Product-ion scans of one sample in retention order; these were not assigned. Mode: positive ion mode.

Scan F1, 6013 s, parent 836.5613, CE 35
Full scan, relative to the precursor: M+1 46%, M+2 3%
msms = {313.221: 100, 337.393: 37, 354.747: 12, 539.315: 65, 563.367: 47, 575.700: 76, 635.402: 14, 636.341: 51, 777.888: 10, 801.503: 39, 804.277: 8, 806.777: 9, 818.179: 35, 819.018: 10}

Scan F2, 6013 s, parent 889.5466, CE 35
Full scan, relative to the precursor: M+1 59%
msms = {551.367: 25, 552.366: 41, 553.408: 6, 610.720: 6, 611.423: 52, 612.338: 100, 613.325: 15, 862.626: 24, 863.734: 6}

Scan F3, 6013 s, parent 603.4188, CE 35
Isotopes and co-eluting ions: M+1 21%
msms = {345.355: 11, 348.374: 6, 374.396: 6, 388.423: 6, 409.362: 34, 425.345: 10, 451.427: 8, 477.320: 7, 526.484: 5, 557.541: 9, 567.574: 8, 584.900: 19, 585.548: 100, 586.554: 10}

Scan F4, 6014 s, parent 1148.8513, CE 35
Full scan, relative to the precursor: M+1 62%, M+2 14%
msms = {551.547: 15, 575.786: 17, 777.427: 13, 832.774: 9, 851.394: 100, 875.453: 28, 887.887: 22, 921.831: 8, 1077.838: 12, 1086.796: 8, 1087.851: 7, 1095.568: 31, 1113.019: 11, 1113.724: 83}

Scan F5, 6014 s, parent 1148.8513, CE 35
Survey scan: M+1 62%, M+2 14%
msms = {575.600: 32, 593.599: 4, 649.492: 4, 765.612: 4, 777.533: 11, 851.533: 94, 857.725: 9, 875.406: 47, 887.729: 26, 1077.844: 8, 1095.716: 20, 1113.638: 100}

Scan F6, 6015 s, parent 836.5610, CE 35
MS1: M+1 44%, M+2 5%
msms = {313.303: 100, 337.319: 30, 465.426: 7, 539.339: 55, 563.485: 18, 575.587: 79, 635.170: 16, 636.218: 26, 777.566: 8, 793.598: 10, 801.794: 16, 817.642: 7, 818.477: 14, 819.757: 11}

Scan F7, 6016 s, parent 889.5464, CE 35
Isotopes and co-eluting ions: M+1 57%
msms = {551.389: 26, 552.372: 40, 553.374: 6, 611.382: 58, 612.364: 100, 613.339: 15, 862.617: 27, 863.665: 6}

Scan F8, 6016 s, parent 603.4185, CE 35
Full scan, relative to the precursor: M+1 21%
msms = {286.204: 7, 343.194: 5, 345.345: 10, 409.360: 23, 425.403: 7, 477.443: 6, 508.603: 5, 540.622: 4, 557.529: 7, 567.630: 9, 585.490: 100, 586.619: 9}

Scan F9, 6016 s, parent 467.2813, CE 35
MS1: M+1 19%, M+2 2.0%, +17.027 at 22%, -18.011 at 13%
msms = {353.189: 100, 421.401: 10, 439.432: 8, 449.454: 11}

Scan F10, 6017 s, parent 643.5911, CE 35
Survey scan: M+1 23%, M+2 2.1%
msms = {335.340: 10, 361.192: 8, 372.136: 14, 388.243: 8, 427.310: 12, 463.420: 9, 473.865: 9, 576.361: 13, 585.503: 8, 593.628: 14, 597.852: 20, 610.915: 8, 625.426: 100, 626.202: 18}

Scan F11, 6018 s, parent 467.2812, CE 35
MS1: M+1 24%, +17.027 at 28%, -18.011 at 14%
msms = {353.142: 100, 418.303: 6, 421.321: 12, 439.372: 7, 449.309: 14}

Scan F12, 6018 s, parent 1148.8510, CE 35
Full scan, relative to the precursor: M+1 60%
msms = {337.366: 6, 503.681: 7, 851.452: 100, 857.344: 12, 875.339: 45, 887.658: 30, 944.938: 6, 977.745: 6, 1059.406: 6, 1061.763: 5, 1089.132: 12, 1095.747: 16, 1113.687: 48, 1129.942: 8}

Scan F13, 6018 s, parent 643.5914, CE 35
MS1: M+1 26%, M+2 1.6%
msms = {201.140: 8, 296.001: 9, 372.250: 7, 429.752: 6, 475.321: 13, 497.414: 12, 503.315: 6, 565.069: 10, 569.746: 7, 576.324: 11, 583.598: 7, 597.157: 22, 607.386: 13, 625.410: 100}

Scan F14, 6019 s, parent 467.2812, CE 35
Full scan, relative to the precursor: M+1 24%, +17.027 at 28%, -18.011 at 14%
msms = {353.234: 100, 354.213: 100, 417.473: 4, 418.353: 8, 419.435: 8, 421.381: 6, 422.433: 17, 437.363: 5, 439.417: 9, 440.520: 10, 449.340: 13, 450.404: 16}

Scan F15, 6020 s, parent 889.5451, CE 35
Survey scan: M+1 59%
msms = {550.644: 11, 551.447: 44, 610.299: 21, 611.351: 100, 860.966: 5, 861.706: 17}

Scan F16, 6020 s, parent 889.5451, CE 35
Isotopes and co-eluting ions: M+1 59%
msms = {551.398: 40, 552.357: 8, 611.303: 100, 612.336: 18, 861.697: 16, 862.760: 5}

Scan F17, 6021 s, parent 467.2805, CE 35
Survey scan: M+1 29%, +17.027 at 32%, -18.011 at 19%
msms = {353.199: 100, 418.300: 6, 421.307: 11, 439.416: 7, 449.354: 11}

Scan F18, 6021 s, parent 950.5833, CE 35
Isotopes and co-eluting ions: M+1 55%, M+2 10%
msms = {351.332: 48, 488.937: 83, 641.530: 57, 677.326: 68, 681.504: 48, 697.422: 57, 790.477: 35, 803.389: 70, 807.666: 54, 837.740: 52, 903.912: 100, 931.812: 78, 934.202: 65}

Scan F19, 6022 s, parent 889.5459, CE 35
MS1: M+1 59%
msms = {550.401: 8, 551.398: 47, 610.316: 21, 611.380: 100, 861.733: 17}

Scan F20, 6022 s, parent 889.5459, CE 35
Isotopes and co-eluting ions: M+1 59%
msms = {551.401: 41, 552.387: 7, 611.296: 100, 612.332: 14, 861.662: 16, 862.669: 4}

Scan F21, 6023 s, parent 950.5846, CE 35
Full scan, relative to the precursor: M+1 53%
msms = {513.291: 69, 619.313: 36, 633.422: 48, 775.333: 52, 782.689: 70, 850.406: 43, 874.593: 44, 890.141: 35, 891.663: 30, 906.431: 100, 914.423: 57, 932.662: 52}

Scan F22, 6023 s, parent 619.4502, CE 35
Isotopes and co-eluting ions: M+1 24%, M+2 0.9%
msms = {409.324: 100}

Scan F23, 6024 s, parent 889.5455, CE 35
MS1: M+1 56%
msms = {550.566: 10, 551.396: 48, 610.564: 27, 611.379: 100, 861.700: 19}

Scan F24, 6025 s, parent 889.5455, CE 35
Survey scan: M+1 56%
msms = {551.416: 45, 552.405: 8, 610.508: 8, 611.394: 100, 612.330: 17, 861.712: 17, 862.662: 5}

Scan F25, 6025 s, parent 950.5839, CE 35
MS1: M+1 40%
msms = {392.175: 100, 518.747: 70, 688.872: 50, 705.015: 45, 810.312: 65, 822.909: 45, 913.497: 70, 931.538: 50, 933.898: 75}

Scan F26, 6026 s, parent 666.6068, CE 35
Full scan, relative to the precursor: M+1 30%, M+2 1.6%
msms = {371.079: 8, 423.465: 18, 424.304: 37, 498.446: 21, 532.479: 9, 545.455: 10, 552.472: 9, 610.302: 15, 621.439: 18, 631.631: 9, 634.455: 16, 638.456: 16, 648.470: 100, 649.458: 14}

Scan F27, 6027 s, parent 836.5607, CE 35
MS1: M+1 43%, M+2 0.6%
msms = {313.357: 100, 331.090: 5, 337.384: 24, 465.099: 5, 539.395: 68, 563.380: 22, 575.642: 51, 801.556: 14, 819.593: 23}

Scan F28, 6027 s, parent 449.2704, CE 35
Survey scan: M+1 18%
msms = {233.191: 57, 261.227: 43, 299.283: 100, 311.223: 31, 335.123: 64, 337.266: 46, 351.161: 43, 393.325: 83, 403.341: 37, 418.352: 52, 419.366: 38, 421.452: 57, 431.462: 46, 434.244: 47}

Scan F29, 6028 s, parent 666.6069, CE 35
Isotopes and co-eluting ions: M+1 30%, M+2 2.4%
msms = {285.262: 7, 312.330: 6, 366.869: 8, 423.441: 19, 424.367: 26, 520.567: 6, 571.093: 6, 585.322: 9, 587.440: 9, 606.530: 11, 607.244: 25, 630.526: 14, 634.354: 13, 648.623: 100}

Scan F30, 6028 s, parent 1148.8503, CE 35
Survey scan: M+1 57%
msms = {649.727: 15, 739.702: 23, 747.873: 21, 765.874: 20, 777.635: 20, 851.465: 78, 875.745: 40, 887.803: 71, 923.888: 21, 1079.428: 24, 1080.559: 35, 1095.749: 100, 1113.658: 54, 1130.429: 16}

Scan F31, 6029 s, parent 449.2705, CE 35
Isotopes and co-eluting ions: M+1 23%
msms = {233.098: 60, 261.236: 39, 299.268: 100, 311.128: 29, 335.319: 27, 337.211: 43, 351.216: 36, 393.311: 97, 403.342: 32, 418.357: 43, 419.378: 41, 421.341: 53, 431.360: 48, 434.247: 54}

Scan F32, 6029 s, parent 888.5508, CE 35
msms = {537.313: 5, 549.336: 9, 550.360: 50, 608.572: 5, 609.559: 40, 610.361: 100, 856.623: 5, 860.211: 8, 860.865: 14}

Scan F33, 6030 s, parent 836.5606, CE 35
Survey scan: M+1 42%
msms = {337.354: 47, 355.157: 6, 465.250: 6, 539.326: 100, 540.371: 14, 563.382: 38, 575.550: 76, 576.374: 8, 593.360: 5, 609.763: 4, 801.514: 21, 818.870: 5, 819.540: 18}

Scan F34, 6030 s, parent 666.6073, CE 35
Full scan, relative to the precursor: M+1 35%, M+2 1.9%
msms = {423.319: 14, 424.406: 31, 470.186: 11, 498.583: 12, 508.803: 7, 511.321: 6, 520.442: 7, 554.814: 10, 615.438: 8, 633.186: 8, 635.494: 9, 647.955: 8, 648.583: 100, 649.501: 18}

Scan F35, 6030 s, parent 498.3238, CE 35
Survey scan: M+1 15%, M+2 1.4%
msms = {207.030: 11, 393.375: 10, 434.282: 52, 449.373: 100, 467.343: 9, 480.281: 26, 481.685: 5}

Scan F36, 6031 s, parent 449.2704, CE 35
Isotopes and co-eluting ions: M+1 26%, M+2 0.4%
msms = {202.064: 28, 233.076: 55, 261.222: 42, 299.155: 94, 311.264: 28, 337.279: 35, 351.312: 32, 393.373: 100, 403.295: 40, 418.299: 44, 419.310: 54, 421.397: 51, 431.373: 58, 434.344: 47}

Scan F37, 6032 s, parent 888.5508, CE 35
msms = {537.347: 8, 549.301: 11, 550.447: 51, 578.322: 6, 608.317: 5, 609.483: 38, 610.361: 100, 856.545: 5, 860.796: 20}

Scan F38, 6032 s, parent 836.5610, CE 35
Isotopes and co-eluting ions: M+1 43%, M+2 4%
msms = {314.331: 12, 331.138: 11, 337.355: 46, 465.215: 5, 539.425: 100, 540.296: 16, 563.388: 43, 575.099: 13, 575.726: 49, 576.780: 7, 610.484: 5, 801.493: 24, 802.571: 5, 819.633: 11}

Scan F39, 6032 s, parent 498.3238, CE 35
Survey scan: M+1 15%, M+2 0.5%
msms = {298.860: 6, 393.317: 21, 434.416: 85, 436.333: 4, 449.402: 100, 467.244: 18, 471.054: 14, 480.519: 23}

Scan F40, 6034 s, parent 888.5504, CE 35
msms = {537.368: 8, 538.348: 5, 549.308: 12, 550.413: 47, 566.416: 6, 578.480: 4, 582.395: 5, 608.359: 6, 609.485: 50, 610.367: 100, 856.568: 6, 860.642: 19}

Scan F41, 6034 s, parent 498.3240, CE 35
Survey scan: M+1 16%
msms = {296.206: 4, 367.779: 4, 370.316: 7, 431.328: 6, 434.447: 54, 449.318: 100, 466.991: 8, 479.777: 6, 480.695: 22}

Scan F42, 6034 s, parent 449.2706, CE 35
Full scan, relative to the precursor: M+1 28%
msms = {233.131: 66, 261.239: 36, 299.173: 100, 300.152: 51, 337.180: 44, 351.286: 39, 394.405: 37, 418.338: 64, 419.303: 62, 420.278: 37, 421.357: 51, 422.368: 38, 431.359: 36, 432.414: 53}

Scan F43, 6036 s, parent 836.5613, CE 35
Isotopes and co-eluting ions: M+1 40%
msms = {337.259: 34, 456.534: 15, 539.228: 100, 563.492: 42, 575.687: 82, 580.505: 29, 635.375: 19, 706.583: 19, 747.786: 14, 765.259: 14, 776.585: 15, 777.561: 21, 801.259: 59, 817.955: 40}

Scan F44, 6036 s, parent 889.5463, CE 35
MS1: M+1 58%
msms = {551.430: 27, 552.410: 40, 553.415: 5, 611.384: 60, 612.347: 100, 613.336: 12, 862.663: 26, 863.726: 5}

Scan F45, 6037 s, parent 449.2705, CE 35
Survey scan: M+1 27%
msms = {233.215: 36, 299.145: 100, 300.164: 33, 337.325: 37, 351.271: 33, 394.382: 33, 417.257: 32, 418.330: 52, 419.315: 75, 420.404: 44, 421.393: 37, 422.391: 41, 431.399: 44, 432.414: 33}

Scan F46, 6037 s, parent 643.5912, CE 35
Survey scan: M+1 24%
msms = {207.236: 17, 371.911: 13, 471.438: 52, 497.501: 15, 501.530: 11, 513.313: 15, 517.407: 20, 526.904: 11, 559.560: 11, 598.485: 13, 614.724: 13, 615.594: 12, 625.410: 100, 626.134: 27}

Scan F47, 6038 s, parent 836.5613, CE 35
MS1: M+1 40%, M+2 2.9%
msms = {313.290: 100, 337.372: 67, 388.230: 15, 426.734: 22, 539.221: 63, 545.415: 13, 563.602: 32, 575.676: 65, 593.424: 23, 777.727: 13, 795.154: 12, 802.585: 19, 817.189: 11, 817.993: 13}

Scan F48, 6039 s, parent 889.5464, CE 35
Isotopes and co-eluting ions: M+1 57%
msms = {551.410: 29, 552.410: 39, 553.480: 5, 611.373: 63, 612.357: 100, 613.379: 11, 862.632: 26, 863.735: 5}

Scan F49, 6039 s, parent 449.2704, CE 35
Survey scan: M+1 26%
msms = {271.161: 36, 299.176: 100, 300.202: 41, 337.233: 57, 351.147: 64, 417.345: 38, 418.332: 74, 419.342: 95, 420.355: 41, 421.334: 67, 422.395: 44, 431.336: 56, 432.369: 47, 434.346: 33}

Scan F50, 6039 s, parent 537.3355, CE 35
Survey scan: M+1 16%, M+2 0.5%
msms = {282.307: 94, 307.369: 11, 321.306: 13, 465.212: 11, 466.378: 12, 477.452: 62, 478.435: 29, 504.873: 11, 505.580: 11, 507.592: 14, 509.115: 36, 510.492: 12, 518.322: 29, 519.554: 100}

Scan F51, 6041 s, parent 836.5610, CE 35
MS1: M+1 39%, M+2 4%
msms = {257.092: 14, 337.382: 68, 487.502: 26, 529.974: 16, 539.279: 100, 563.106: 13, 575.513: 75, 580.284: 18, 691.424: 22, 777.708: 42, 789.960: 25, 801.449: 37, 817.607: 41, 818.552: 42}

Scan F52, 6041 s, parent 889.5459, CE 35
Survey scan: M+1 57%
msms = {551.430: 26, 552.400: 38, 553.411: 4, 611.368: 61, 612.335: 100, 613.357: 10, 862.670: 26, 863.794: 4}

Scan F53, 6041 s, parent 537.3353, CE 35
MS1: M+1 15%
msms = {207.254: 9, 282.314: 100, 385.135: 12, 438.719: 12, 439.449: 9, 477.405: 58, 478.419: 20, 496.108: 11, 509.369: 48, 510.433: 15, 518.674: 33, 519.575: 59, 520.246: 9, 529.044: 11}

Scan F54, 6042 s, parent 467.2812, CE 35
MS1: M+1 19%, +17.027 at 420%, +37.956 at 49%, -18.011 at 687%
msms = {337.183: 6, 353.282: 58, 367.439: 8, 411.348: 7, 417.335: 6, 418.451: 6, 419.287: 7, 421.378: 21, 431.343: 8, 435.392: 6, 436.406: 7, 437.393: 19, 439.502: 34, 449.382: 100}

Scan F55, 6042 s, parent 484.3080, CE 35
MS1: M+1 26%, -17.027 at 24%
msms = {213.104: 13, 300.947: 9, 343.695: 8, 369.365: 14, 385.237: 8, 386.068: 11, 387.377: 29, 427.929: 7, 439.022: 14, 443.422: 9, 453.503: 13, 457.437: 49, 467.217: 100, 468.369: 22}

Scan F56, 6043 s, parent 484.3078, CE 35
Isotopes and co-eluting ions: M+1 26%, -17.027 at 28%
msms = {213.061: 9, 328.274: 6, 350.136: 5, 362.428: 6, 363.172: 6, 375.121: 5, 387.397: 7, 398.703: 6, 399.472: 19, 409.405: 9, 442.937: 14, 452.438: 7, 466.328: 100, 467.375: 33}

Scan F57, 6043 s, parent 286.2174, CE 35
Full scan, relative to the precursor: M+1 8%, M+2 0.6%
msms = {132.002: 13, 145.990: 37, 147.968: 49, 160.133: 18, 162.058: 16, 174.013: 50, 176.000: 14, 186.015: 87, 187.091: 31, 188.080: 100, 200.100: 10, 202.071: 41, 216.118: 10, 244.228: 27}

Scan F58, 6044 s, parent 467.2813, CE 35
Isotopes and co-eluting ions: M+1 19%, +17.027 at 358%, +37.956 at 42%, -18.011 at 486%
msms = {353.209: 55, 367.348: 9, 369.314: 7, 411.434: 13, 417.348: 9, 418.467: 9, 421.315: 27, 431.228: 7, 435.479: 9, 436.321: 8, 437.290: 26, 438.345: 17, 439.390: 41, 449.422: 100}

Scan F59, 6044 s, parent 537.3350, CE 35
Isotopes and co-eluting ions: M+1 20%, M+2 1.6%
msms = {299.287: 64, 312.355: 47, 353.191: 18, 382.697: 11, 411.457: 20, 433.712: 12, 477.410: 88, 478.409: 75, 479.401: 44, 506.528: 11, 509.474: 36, 518.812: 63, 519.618: 100, 520.472: 17}

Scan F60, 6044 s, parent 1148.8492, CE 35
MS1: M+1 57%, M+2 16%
msms = {337.348: 5, 575.665: 31, 777.478: 8, 850.970: 9, 851.606: 100, 857.486: 10, 875.405: 44, 887.802: 22, 1059.738: 5, 1077.558: 5, 1095.759: 22, 1113.727: 80}

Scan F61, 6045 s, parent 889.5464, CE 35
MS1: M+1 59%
msms = {550.658: 12, 551.438: 47, 609.635: 4, 610.569: 28, 611.374: 100, 860.847: 4, 861.674: 19}

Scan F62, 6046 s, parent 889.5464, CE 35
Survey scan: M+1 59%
msms = {551.376: 48, 552.379: 10, 610.727: 16, 611.376: 100, 612.332: 21, 861.695: 18, 862.675: 6}

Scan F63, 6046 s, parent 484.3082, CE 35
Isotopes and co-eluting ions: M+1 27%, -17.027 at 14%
msms = {230.923: 12, 232.123: 16, 288.264: 11, 300.159: 7, 356.722: 8, 374.432: 7, 391.242: 7, 406.322: 7, 426.841: 10, 438.674: 11, 442.537: 7, 453.012: 13, 465.432: 20, 466.419: 100}

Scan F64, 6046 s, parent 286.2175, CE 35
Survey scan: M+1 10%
msms = {131.942: 13, 145.973: 39, 147.987: 49, 160.111: 19, 162.082: 16, 174.047: 52, 176.137: 11, 186.053: 94, 187.103: 32, 188.042: 100, 200.144: 8, 202.145: 40, 216.187: 8, 244.181: 26}

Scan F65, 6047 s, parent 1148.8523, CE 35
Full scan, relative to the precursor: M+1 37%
msms = {337.301: 8, 575.586: 45, 593.546: 5, 747.651: 5, 765.569: 5, 777.696: 6, 851.523: 100, 857.366: 10, 875.347: 43, 876.068: 4, 887.715: 21, 1077.606: 13, 1095.778: 28, 1113.605: 88}

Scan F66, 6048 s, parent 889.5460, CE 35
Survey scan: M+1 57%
msms = {550.620: 11, 551.439: 48, 610.558: 27, 611.380: 100, 861.539: 23}

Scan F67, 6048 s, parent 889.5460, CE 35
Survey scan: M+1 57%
msms = {551.339: 41, 552.369: 8, 611.318: 100, 612.329: 18, 861.711: 15, 862.674: 5}

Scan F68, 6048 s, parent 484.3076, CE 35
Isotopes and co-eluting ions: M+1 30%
msms = {206.937: 30, 221.276: 10, 245.172: 11, 278.308: 15, 302.318: 9, 385.292: 11, 393.174: 17, 428.382: 9, 434.930: 9, 465.830: 22, 466.497: 100, 467.308: 28, 468.363: 9, 469.375: 9}

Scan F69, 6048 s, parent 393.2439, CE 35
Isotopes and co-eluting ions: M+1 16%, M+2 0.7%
msms = {165.996: 8, 169.075: 9, 181.085: 21, 221.085: 18, 225.137: 19, 233.182: 7, 243.205: 9, 277.187: 10, 278.212: 7, 295.127: 16, 309.298: 24, 361.271: 27, 362.267: 100, 378.248: 26}

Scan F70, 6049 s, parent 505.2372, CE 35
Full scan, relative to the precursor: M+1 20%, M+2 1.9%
msms = {282.911: 12, 291.259: 13, 359.390: 12, 377.239: 11, 393.457: 19, 397.050: 11, 449.396: 34, 462.555: 22, 476.547: 34, 477.357: 100, 478.454: 52, 486.433: 34, 487.335: 100, 490.462: 14}

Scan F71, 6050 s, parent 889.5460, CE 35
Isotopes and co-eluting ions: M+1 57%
msms = {550.580: 10, 551.388: 47, 610.536: 26, 611.387: 100, 860.922: 4, 861.729: 18}

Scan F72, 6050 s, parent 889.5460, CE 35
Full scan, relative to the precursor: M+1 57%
msms = {551.404: 41, 552.384: 7, 611.294: 100, 612.318: 16, 861.700: 15, 862.707: 5}

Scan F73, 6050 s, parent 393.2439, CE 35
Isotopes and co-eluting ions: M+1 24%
msms = {166.112: 8, 169.100: 10, 181.125: 25, 221.165: 17, 225.141: 21, 231.173: 8, 243.198: 10, 277.171: 10, 295.213: 18, 308.277: 10, 309.226: 25, 361.436: 34, 362.297: 100, 378.328: 31}

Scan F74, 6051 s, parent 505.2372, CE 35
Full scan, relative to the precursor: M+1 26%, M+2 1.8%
msms = {217.992: 17, 301.117: 11, 331.316: 10, 367.377: 10, 377.414: 12, 393.290: 18, 449.469: 35, 461.553: 10, 469.471: 17, 476.373: 12, 477.381: 100, 478.378: 11, 487.417: 89, 490.274: 13}

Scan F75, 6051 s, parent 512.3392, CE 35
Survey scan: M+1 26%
msms = {161.044: 5, 176.023: 17, 207.042: 100, 393.378: 7, 494.116: 12}

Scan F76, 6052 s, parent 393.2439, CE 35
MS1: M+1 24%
msms = {168.999: 10, 181.027: 21, 221.174: 17, 225.126: 22, 231.161: 9, 243.097: 8, 277.165: 9, 278.238: 8, 295.166: 17, 308.289: 10, 309.288: 22, 361.279: 28, 362.269: 100, 378.341: 26}

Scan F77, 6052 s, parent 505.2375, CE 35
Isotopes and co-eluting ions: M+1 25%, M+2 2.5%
msms = {218.156: 8, 253.215: 7, 294.102: 6, 349.142: 7, 404.098: 7, 420.320: 11, 434.392: 9, 449.428: 17, 462.053: 8, 476.404: 12, 477.378: 100, 478.174: 15, 486.571: 32, 487.518: 26}

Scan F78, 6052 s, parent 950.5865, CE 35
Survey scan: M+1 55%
msms = {310.220: 23, 518.509: 25, 557.573: 28, 619.632: 30, 669.161: 38, 756.840: 20, 781.375: 28, 790.457: 23, 904.526: 35, 907.713: 20, 931.744: 100, 932.853: 18}

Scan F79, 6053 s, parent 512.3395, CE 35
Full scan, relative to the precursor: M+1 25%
msms = {161.056: 6, 176.025: 17, 207.038: 100, 362.311: 4, 393.343: 8, 494.186: 10}

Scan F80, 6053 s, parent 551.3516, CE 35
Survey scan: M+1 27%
msms = {451.299: 25, 452.427: 9, 467.324: 11, 478.390: 41, 479.328: 100, 480.301: 28, 494.366: 19, 495.387: 23, 506.337: 7, 522.320: 17, 523.357: 33, 524.289: 8, 532.605: 7, 533.544: 12}

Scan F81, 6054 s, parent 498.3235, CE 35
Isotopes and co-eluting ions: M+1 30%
msms = {161.048: 5, 175.995: 18, 207.115: 100, 393.338: 9, 480.108: 15}

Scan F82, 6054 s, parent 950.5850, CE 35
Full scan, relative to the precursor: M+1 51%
msms = {346.360: 52, 391.180: 84, 405.226: 47, 515.478: 61, 659.046: 57, 701.983: 100, 722.512: 57, 788.441: 66, 848.997: 83, 878.040: 61, 891.063: 57, 932.926: 70}

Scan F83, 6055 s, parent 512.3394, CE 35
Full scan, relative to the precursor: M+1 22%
msms = {161.096: 5, 175.994: 18, 207.059: 100, 393.251: 7, 494.149: 14}

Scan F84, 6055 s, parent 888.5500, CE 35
msms = {536.520: 5, 537.346: 11, 538.381: 6, 549.361: 22, 550.382: 46, 566.418: 6, 578.396: 5, 582.500: 5, 608.590: 12, 609.480: 60, 610.368: 100, 856.691: 8, 859.946: 6, 860.772: 20}

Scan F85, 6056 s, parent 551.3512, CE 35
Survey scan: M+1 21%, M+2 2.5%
msms = {450.774: 11, 451.429: 20, 452.337: 10, 478.333: 22, 479.329: 100, 480.263: 33, 494.390: 19, 495.415: 26, 496.414: 9, 507.279: 8, 522.574: 14, 523.495: 27, 532.699: 8, 533.460: 11}

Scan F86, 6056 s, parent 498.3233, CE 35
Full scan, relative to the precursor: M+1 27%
msms = {161.004: 5, 175.968: 16, 207.063: 100, 393.313: 7, 467.433: 5, 480.126: 11}

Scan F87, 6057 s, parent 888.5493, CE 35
msms = {537.353: 8, 538.325: 4, 549.370: 14, 550.357: 39, 608.320: 5, 609.336: 36, 610.404: 100, 856.550: 5, 860.741: 15}

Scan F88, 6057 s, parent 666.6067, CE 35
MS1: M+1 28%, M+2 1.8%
msms = {261.212: 8, 277.943: 8, 418.390: 10, 432.986: 11, 532.327: 8, 599.551: 11, 603.574: 9, 607.309: 21, 608.959: 13, 617.040: 13, 635.222: 13, 638.336: 10, 647.488: 16, 648.658: 100}

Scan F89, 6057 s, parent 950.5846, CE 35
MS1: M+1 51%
msms = {391.254: 12, 395.282: 14, 429.340: 12, 493.333: 23, 501.287: 15, 557.427: 23, 676.623: 18, 682.996: 14, 695.407: 17, 848.485: 22, 889.583: 29, 891.549: 44, 931.871: 100, 934.910: 14}

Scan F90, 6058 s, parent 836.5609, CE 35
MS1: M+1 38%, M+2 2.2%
msms = {263.223: 7, 313.289: 100, 314.335: 12, 337.263: 42, 465.243: 17, 539.326: 77, 563.459: 19, 575.594: 69, 576.666: 16, 610.365: 5, 783.605: 6, 801.393: 26, 802.353: 10, 819.466: 35}

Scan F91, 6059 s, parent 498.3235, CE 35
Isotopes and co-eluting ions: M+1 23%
msms = {161.012: 5, 175.987: 13, 207.066: 100, 393.441: 5, 480.355: 6}

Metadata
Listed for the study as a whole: Petroselinum crispum, blank sample
Acquired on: LTQ-FT (Thermo Fisher Scientific)
Run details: organism: Petroselinum crispum; treatment: cultivation shelf grown; tissue: root
Project: LC-MS analysis of parsley
